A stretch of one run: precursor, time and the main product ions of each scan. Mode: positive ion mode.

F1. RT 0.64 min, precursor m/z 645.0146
170.080	193
196.081	260
244.941	153
256.970	140
283.012	127
288.122	187
318.126	153
373.959	140
374.672	133
393.960	140
410.882	127
444.983	200
471.076	167
574.712	167
602.032	140
605.980	133
643.313	207
645.018	1000

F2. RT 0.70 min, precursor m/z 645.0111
167.944	175
179.034	203
246.035	224
251.961	154
256.131	287
284.932	182
293.888	147
317.104	161
331.041	147
385.114	287
433.772	217
470.117	182
526.874	217
538.894	189
604.822	161
641.499	273
642.999	203
645.011	1000

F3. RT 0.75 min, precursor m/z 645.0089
166.021	755
195.074	533
228.998	667
287.066	467
325.074	489
335.061	667
388.087	1000
394.975	444
409.205	422
419.041	711
478.959	422
545.956	556
561.829	755
577.486	978
581.547	1000
584.852	489
606.076	467
628.239	422

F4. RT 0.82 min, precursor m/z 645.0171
201.854	386
212.104	457
268.877	428
279.100	457
284.013	329
305.173	286
354.952	357
371.115	371
393.976	343
438.138	329
440.211	357
488.995	329
495.091	457
501.150	428
557.958	300
598.795	528
619.081	500
645.020	1000

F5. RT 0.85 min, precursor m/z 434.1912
120.990	80
169.099	83
170.101	91
181.010	91
183.117	88
199.089	78
201.069	208
205.098	78
257.197	96
301.165	88
304.110	88
323.956	80
329.123	86
335.119	107
339.119	86
374.176	83
392.179	123
434.194	1000

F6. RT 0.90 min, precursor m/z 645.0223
140.069	500
254.086	243
384.763	257
403.093	257
406.027	311
441.040	500
478.848	297
535.810	324
553.025	284
596.936	270
603.037	270
641.454	270
645.016	1000

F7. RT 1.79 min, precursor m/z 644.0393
159.112	714
168.102	571
216.050	690
217.082	785
229.957	762
278.076	1000
332.946	571
362.810	619
378.014	762
505.092	619
511.292	881
532.246	714
552.947	666
559.618	785
579.153	666
595.794	762
609.099	666
642.182	619

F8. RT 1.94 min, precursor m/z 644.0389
122.104	625
128.068	525
145.061	775
261.091	600
280.017	500
387.154	600
389.911	675
390.655	1000
400.080	500
539.160	575
560.014	550
566.931	500
584.669	475
595.975	525
598.170	550
601.953	500
602.774	475
617.021	625

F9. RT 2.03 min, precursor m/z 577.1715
162.093	15
193.154	14
195.036	15
207.046	18
207.232	15
253.065	187
254.067	15
266.071	14
289.091	185
290.093	29
309.061	15
310.116	17
311.070	1000
312.078	126
321.041	17
327.039	22
343.131	20
577.168	30

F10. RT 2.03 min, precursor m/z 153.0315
113.037	208
114.967	67
114.994	53
119.035	96
120.025	285
121.025	91
122.044	72
133.033	1000
133.154	86
142.038	218
148.110	38
153.031	689

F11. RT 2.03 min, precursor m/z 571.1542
159.031	173
177.043	174
195.051	171
203.072	52
217.076	56
261.063	47
265.067	66
266.067	54
279.080	58
305.055	1000
305.124	41
306.054	155
307.051	63
317.118	47
323.065	145
540.989	41
569.195	52
571.154	257

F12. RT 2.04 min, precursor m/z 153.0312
80.002	70
95.008	59
100.028	80
104.030	86
106.029	68
107.021	105
113.037	117
113.962	51
114.968	59
115.011	105
116.929	64
120.025	213
132.981	117
133.034	625
134.943	62
139.036	78
142.039	244
153.031	1000

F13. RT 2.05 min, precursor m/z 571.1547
75.063	38
153.091	35
167.093	49
177.045	169
195.053	70
233.075	43
235.085	123
261.074	55
305.054	1000
306.059	88
323.023	45
323.074	111
324.067	43
346.101	49
413.214	38
446.930	37
565.141	41
571.159	88

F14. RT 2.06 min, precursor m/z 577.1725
125.016	24
157.101	28
181.035	25
195.911	28
233.064	25
253.066	237
254.075	47
285.971	26
289.091	142
309.151	26
311.072	1000
312.075	138
313.075	60
327.036	28
327.055	26
497.961	30
575.154	30
575.321	23

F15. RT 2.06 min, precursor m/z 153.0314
103.038	130
114.970	163
118.999	120
120.025	391
129.024	168
133.033	891
142.038	1000
153.032	984

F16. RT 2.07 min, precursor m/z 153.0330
89.008	207
93.071	101
98.059	160
106.028	189
107.015	254
107.848	107
112.007	154
113.040	189
114.971	154
120.070	154
123.069	142
132.982	136
133.034	1000
145.022	124
151.025	130
153.034	402

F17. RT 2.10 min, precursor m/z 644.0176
158.094	66
222.922	66
267.122	72
289.904	66
300.100	84
329.055	66
343.160	104
368.892	95
409.185	98
414.891	72
462.984	104
544.588	113
545.208	116
571.611	92
596.987	81
602.033	113
641.291	116
644.009	1000

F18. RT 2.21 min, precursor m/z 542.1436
153.067	58
161.073	134
167.083	60
178.034	427
201.065	108
213.069	62
219.057	86
227.104	222
245.111	53
247.052	239
273.091	52
289.087	56
344.130	84
390.113	176
408.122	382
409.121	123
524.160	60
542.144	1000

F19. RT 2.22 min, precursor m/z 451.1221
120.084	57
127.055	66
135.075	48
173.133	55
177.107	62
185.009	48
192.028	55
254.985	55
274.022	64
289.079	60
308.095	60
308.147	50
309.211	55
329.070	51
364.170	80
444.125	51
449.160	82
451.124	1000

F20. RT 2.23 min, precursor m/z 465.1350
84.044	88
109.098	119
110.071	104
143.036	143
174.002	88
184.113	91
195.059	168
203.108	156
275.119	101
296.082	101
323.101	101
382.129	91
385.143	335
386.142	113
387.153	110
422.106	116
446.128	101
465.133	1000

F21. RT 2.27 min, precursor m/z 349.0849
123.059	28
160.060	34
161.009	34
177.043	40
187.025	29
195.050	43
203.058	84
205.011	50
207.050	28
219.032	40
221.071	148
244.089	32
251.083	102
275.070	30
291.076	58
293.066	62
295.141	29
349.086	1000

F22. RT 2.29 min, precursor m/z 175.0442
101.023	10
108.016	12
113.036	17
115.004	14
117.985	13
120.024	14
122.038	11
126.045	42
132.996	10
133.033	87
145.020	10
146.041	307
150.994	11
151.031	30
155.046	214
156.050	14
163.031	13
175.044	1000

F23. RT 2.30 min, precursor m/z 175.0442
85.006	10
98.013	21
103.036	11
116.021	11
120.024	13
124.030	15
126.043	120
132.044	19
133.034	133
135.044	12
137.037	17
142.040	22
146.042	213
150.998	10
151.025	34
155.046	243
156.044	16
175.044	1000

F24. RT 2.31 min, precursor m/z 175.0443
104.045	12
107.020	19
114.971	20
115.008	21
120.025	21
122.040	29
126.044	96
129.032	15
133.012	11
133.033	120
135.048	37
141.048	13
142.039	41
145.019	17
146.043	254
155.046	243
163.026	12
175.044	1000

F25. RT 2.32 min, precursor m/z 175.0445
80.002	9
107.018	6
113.033	8
120.023	10
124.022	8
126.044	18
128.041	11
133.033	35
135.046	7
142.043	13
146.042	150
150.972	6
155.047	220
156.043	8
158.998	10
163.026	6
168.998	10
175.044	1000

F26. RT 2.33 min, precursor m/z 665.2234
182.878	55
185.067	50
266.152	59
297.091	190
333.116	649
355.099	1000
356.099	87
403.107	63
406.077	50
463.073	72
463.195	50
489.697	50
508.264	52
558.291	61
566.696	61
583.152	61
614.078	61
645.372	53

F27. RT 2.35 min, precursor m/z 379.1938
118.086	53
136.077	59
155.061	80
160.100	51
201.126	78
206.113	53
208.226	61
233.108	63
261.094	61
265.139	80
315.701	65
333.037	303
337.143	51
361.148	699
362.148	95
377.138	61
377.183	112
379.195	1000

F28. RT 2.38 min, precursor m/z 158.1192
97.061	92
98.104	69
106.990	69
112.115	158
114.973	99
125.000	102
125.961	69
126.971	109
128.059	56
138.984	92
139.111	106
143.022	112
148.060	106
153.955	56
158.118	1000

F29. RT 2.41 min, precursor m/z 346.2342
89.060	538
90.063	33
107.069	11
133.086	507
134.089	39
177.112	190
178.116	25
183.078	33
195.123	17
221.138	42
239.149	38
283.175	35
284.179	13
327.201	1000
328.205	299
329.207	44
330.209	11
344.229	56

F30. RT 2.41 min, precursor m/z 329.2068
87.045	14
89.060	943
90.063	61
103.038	14
107.071	31
133.086	1000
134.089	95
151.097	13
177.113	380
178.116	51
195.123	20
221.138	65
239.150	55
240.156	14
283.175	42
284.176	17
327.201	872
329.206	32

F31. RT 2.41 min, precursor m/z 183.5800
113.966	126
115.982	37
117.037	67
123.083	30
126.042	58
135.049	45
139.124	65
141.957	41
145.018	71
148.059	212
153.075	61
161.065	1000
163.028	210
181.043	149

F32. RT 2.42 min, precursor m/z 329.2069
87.044	21
89.060	918
90.063	52
107.071	28
133.086	1000
134.089	91
135.095	15
177.112	409
178.115	62
195.123	26
221.138	83
222.144	17
239.149	82
240.151	17
283.175	73
284.180	15
327.202	987
329.204	49

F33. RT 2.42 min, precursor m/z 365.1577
305.158	127
306.159	16
363.163	1000
365.159	125

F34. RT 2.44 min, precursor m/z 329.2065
87.045	23
89.060	932
90.064	71
107.070	27
133.086	1000
134.089	81
151.098	18
177.112	345
178.116	48
195.122	23
221.137	64
222.141	13
239.148	74
240.152	18
283.176	65
284.176	13
327.201	836
329.207	36

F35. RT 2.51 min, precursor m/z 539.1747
103.042	29
143.083	33
171.066	29
177.094	29
221.036	30
375.197	41
384.712	45
418.184	29
419.228	117
421.231	35
437.234	76
439.253	57
441.221	34
488.038	34
503.203	31
521.220	36
523.246	44
539.173	1000

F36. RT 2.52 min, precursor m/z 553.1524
107.048	31
133.089	92
189.023	31
207.068	27
225.072	35
259.133	31
411.152	29
428.234	28
459.198	34
471.176	34
472.288	31
473.197	1000
474.202	153
512.459	30
524.147	37
535.201	30
551.227	53
553.152	395

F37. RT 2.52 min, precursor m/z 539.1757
102.056	69
125.071	77
145.011	60
159.033	67
177.120	65
214.089	89
217.120	65
299.211	69
329.892	95
358.159	60
419.220	93
434.185	79
437.227	89
439.230	83
460.164	65
499.199	67
523.245	206
539.173	1000

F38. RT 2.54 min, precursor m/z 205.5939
88.049	66
117.038	78
125.066	64
132.043	66
139.051	334
145.017	180
148.055	64
152.058	112
160.056	104
161.066	818
162.064	46
163.029	254
181.041	162
182.073	48
183.079	1000
184.079	64
184.103	78
189.048	224

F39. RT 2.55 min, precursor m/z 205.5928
89.066	39
124.991	42
126.044	105
139.049	169
144.073	42
145.016	166
148.057	78
148.984	48
149.890	44
152.061	76
161.019	42
161.044	53
161.064	1000
163.026	172
181.038	128
183.078	980
187.024	81
189.039	225

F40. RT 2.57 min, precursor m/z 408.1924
349.183	517
350.186	103
408.192	1000

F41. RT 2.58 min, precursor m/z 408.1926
349.184	538
350.187	86
408.193	1000

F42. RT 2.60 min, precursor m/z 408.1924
349.183	613
350.187	95
408.192	1000

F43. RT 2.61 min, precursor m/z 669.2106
103.038	116
103.075	25
108.046	25
133.086	23
147.065	48
156.012	418
157.014	53
158.008	28
191.091	59
235.117	44
271.032	1000
272.033	161
273.029	67
279.146	32
353.181	139
354.184	28
399.187	549
400.191	78

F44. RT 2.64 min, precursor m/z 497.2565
143.037	39
161.136	38
163.025	38
205.103	35
217.040	31
224.092	32
233.067	36
277.089	32
305.154	61
331.127	41
343.181	32
437.228	47
453.195	117
479.241	142
480.169	31
495.177	56
495.246	182
497.256	1000

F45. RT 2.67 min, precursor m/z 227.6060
89.059	49
126.043	52
139.049	135
141.901	41
144.191	50
145.016	139
152.065	37
161.065	729
163.030	172
174.073	161
181.039	58
183.077	517
189.045	264
196.085	53
205.092	1000
207.054	409
208.057	46
225.068	58

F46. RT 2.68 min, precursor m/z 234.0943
126.041	79
138.032	30
139.052	85
147.039	112
160.044	45
161.063	174
163.026	48
181.063	38
182.058	34
183.078	169
190.064	30
204.071	44
205.015	78
205.091	247
212.080	51
213.088	55
231.033	38
234.094	1000

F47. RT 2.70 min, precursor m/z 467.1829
349.184	49
350.187	13
407.190	216
408.192	40
465.194	1000
467.189	111

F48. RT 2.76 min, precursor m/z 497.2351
95.047	7
143.037	7
153.061	7
165.072	8
191.101	7
205.016	7
230.142	8
247.054	7
277.103	8
364.089	8
383.144	11
437.238	85
438.244	20
439.108	8
487.754	8
494.910	8
495.241	489
497.237	1000

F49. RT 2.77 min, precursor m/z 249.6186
89.058	110
126.043	64
139.051	149
145.018	155
152.060	71
161.064	401
163.029	322
174.072	210
181.040	106
183.080	376
189.043	238
196.088	109
205.091	439
207.055	387
225.062	129
227.104	1000
233.069	148
240.121	75

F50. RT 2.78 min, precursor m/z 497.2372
437.237	129
438.239	32
495.242	1000
497.240	110

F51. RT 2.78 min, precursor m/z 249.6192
89.060	66
126.043	123
143.003	124
145.017	170
161.015	66
161.067	245
163.027	328
173.079	68
174.072	66
181.038	162
183.077	140
189.044	330
196.087	66
205.093	320
207.055	473
225.067	90
227.104	1000
233.071	458

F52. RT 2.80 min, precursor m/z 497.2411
437.236	128
438.240	27
495.242	1000
497.244	57

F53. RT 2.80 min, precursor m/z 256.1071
139.052	109
146.040	108
147.040	89
148.057	58
159.049	62
161.064	346
163.028	53
168.056	109
183.081	226
189.044	52
196.087	62
205.091	163
207.054	93
227.102	77
233.068	57
234.092	51
251.079	52
256.108	1000

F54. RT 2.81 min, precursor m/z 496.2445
437.235	590
438.239	111
439.241	24
496.245	1000

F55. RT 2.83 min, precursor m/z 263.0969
126.045	37
139.051	79
146.041	59
152.057	39
155.047	106
159.049	76
161.065	77
168.056	284
181.063	155
183.078	75
190.067	37
203.075	81
212.083	89
225.089	180
234.093	118
240.097	60
251.081	57
263.097	1000

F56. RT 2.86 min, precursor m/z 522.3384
87.045	29
89.060	399
133.086	418
134.089	28
177.112	228
178.115	18
221.138	75
265.164	45
271.130	55
309.191	35
353.216	21
415.255	22
459.279	30
503.306	1000
504.309	232
505.311	55
520.333	927
522.338	46

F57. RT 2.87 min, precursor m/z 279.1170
86.095	135
89.061	188
120.082	470
138.034	172
146.041	159
147.038	507
154.038	151
160.046	1000
161.063	228
182.061	560
183.080	180
203.055	170
204.071	308
205.014	233
225.092	207
226.088	162
227.100	231
249.042	223

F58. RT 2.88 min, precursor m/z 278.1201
86.096	79
120.079	97
139.052	125
146.040	174
147.040	374
155.045	82
159.049	74
161.065	102
163.028	77
168.053	93
181.064	77
183.079	241
204.068	85
205.017	74
207.058	82
227.105	161
249.118	131
278.121	1000

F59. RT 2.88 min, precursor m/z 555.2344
103.038	15
116.072	11
189.045	38
207.056	28
233.072	60
235.082	13
249.041	14
251.080	51
265.097	14
277.096	32
337.091	11
379.132	12
423.174	13
468.174	21
497.232	18
510.353	11
553.247	96
555.237	1000

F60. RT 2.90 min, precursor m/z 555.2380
437.235	57
438.239	14
495.241	157
496.244	43
553.247	1000
555.243	124

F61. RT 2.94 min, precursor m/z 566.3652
87.044	39
89.060	399
90.063	14
131.071	18
133.086	377
134.090	28
175.098	21
177.112	160
221.137	45
265.166	27
293.144	34
309.190	18
503.307	18
547.333	651
548.337	167
549.339	35
564.359	1000
566.365	61

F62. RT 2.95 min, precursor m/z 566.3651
87.044	35
89.060	406
90.063	17
131.070	21
133.086	418
134.089	30
175.096	18
177.112	174
221.139	46
265.165	28
293.143	31
309.190	17
503.306	21
547.332	666
548.335	160
549.340	40
564.359	1000
566.366	54

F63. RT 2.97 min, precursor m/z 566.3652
87.044	39
89.060	397
90.063	23
131.070	23
133.086	376
134.089	28
177.112	154
221.138	38
265.166	27
293.142	15
309.192	22
353.216	16
503.305	16
547.331	665
548.335	163
549.336	39
564.358	1000
566.364	65

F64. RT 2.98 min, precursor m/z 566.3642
87.044	36
89.060	369
90.062	24
131.070	23
133.086	368
134.090	26
175.097	18
177.112	152
221.138	52
265.163	26
309.191	26
353.217	20
547.332	653
548.336	155
549.338	35
563.318	20
564.359	1000
566.365	55

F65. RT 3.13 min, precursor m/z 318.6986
80.055	161
87.043	38
89.059	1000
90.062	32
102.067	249
107.068	30
111.074	65
124.080	131
133.086	870
134.088	47
146.092	67
155.100	269
164.114	21
168.107	23
177.113	331
199.124	48
221.139	62
265.162	28

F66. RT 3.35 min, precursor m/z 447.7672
89.060	1000
124.080	117
133.086	944
144.077	185
166.091	355
177.113	321
188.104	250
199.125	143
210.116	312
221.140	257
232.130	298
254.141	194
276.160	107
298.171	102
428.263	248
439.252	609
439.755	184
440.255	147

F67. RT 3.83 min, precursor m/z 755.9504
89.060	604
95.051	230
117.093	239
123.082	272
133.085	1000
149.094	209
175.108	223
177.110	437
199.127	209
201.130	303
245.154	214
265.165	214
744.957	246
747.441	350
748.458	178
753.469	803
753.974	347
755.947	986

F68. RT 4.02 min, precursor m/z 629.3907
80.054	126
87.040	128
89.061	533
117.090	168
124.081	240
133.087	1000
134.090	213
144.077	315
166.090	173
177.112	589
199.118	238
210.115	299
221.135	387
232.128	259
239.149	125
243.151	208
265.169	152
622.034	206

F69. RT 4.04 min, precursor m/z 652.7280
89.059	636
97.066	122
102.070	106
124.080	193
131.087	81
133.087	865
146.093	235
155.099	111
175.095	119
177.113	1000
178.118	101
199.126	235
210.118	122
221.139	235
243.152	264
265.163	144
353.218	112
650.377	107

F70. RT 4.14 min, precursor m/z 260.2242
110.104	85
120.061	88
121.098	100
147.037	119
214.217	201
220.053	151
242.205	69
260.224	1000

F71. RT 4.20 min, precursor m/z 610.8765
83.045	127
89.058	506
117.090	162
123.026	137
124.081	162
133.086	1000
144.075	217
155.099	411
168.113	134
177.110	828
188.104	150
199.124	328
359.175	143
371.216	166
419.224	162
441.288	153
518.666	134
609.331	287

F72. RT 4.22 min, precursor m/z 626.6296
89.059	148
133.085	121
177.111	57
212.919	50
246.922	40
247.931	35
287.943	35
289.939	34
374.956	34
394.975	37
475.996	52
476.996	39
478.004	41
540.009	50
541.011	91
559.023	44
623.032	1000
624.034	249

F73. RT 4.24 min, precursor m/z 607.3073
80.057	136
81.058	99
89.057	121
133.090	195
148.076	305
166.088	1000
177.074	104
180.102	155
243.151	158
273.165	150
275.167	110
291.169	551
293.182	226
297.175	133
323.071	110
327.178	127
354.218	144
357.143	184

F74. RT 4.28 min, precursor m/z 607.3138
124.083	112
131.087	110
133.084	144
137.094	103
148.078	199
149.074	103
166.087	1000
167.090	112
180.101	173
287.133	142
291.172	614
292.171	242
357.144	105
394.232	212
482.232	116
604.348	114
605.307	114
607.305	842

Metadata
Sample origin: Homo sapiens
Instrument: maXis
Study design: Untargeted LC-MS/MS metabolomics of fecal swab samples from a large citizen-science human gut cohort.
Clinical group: healthy
Material: feces
Extract: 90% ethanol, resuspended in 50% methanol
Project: AmericanGut3K dataset
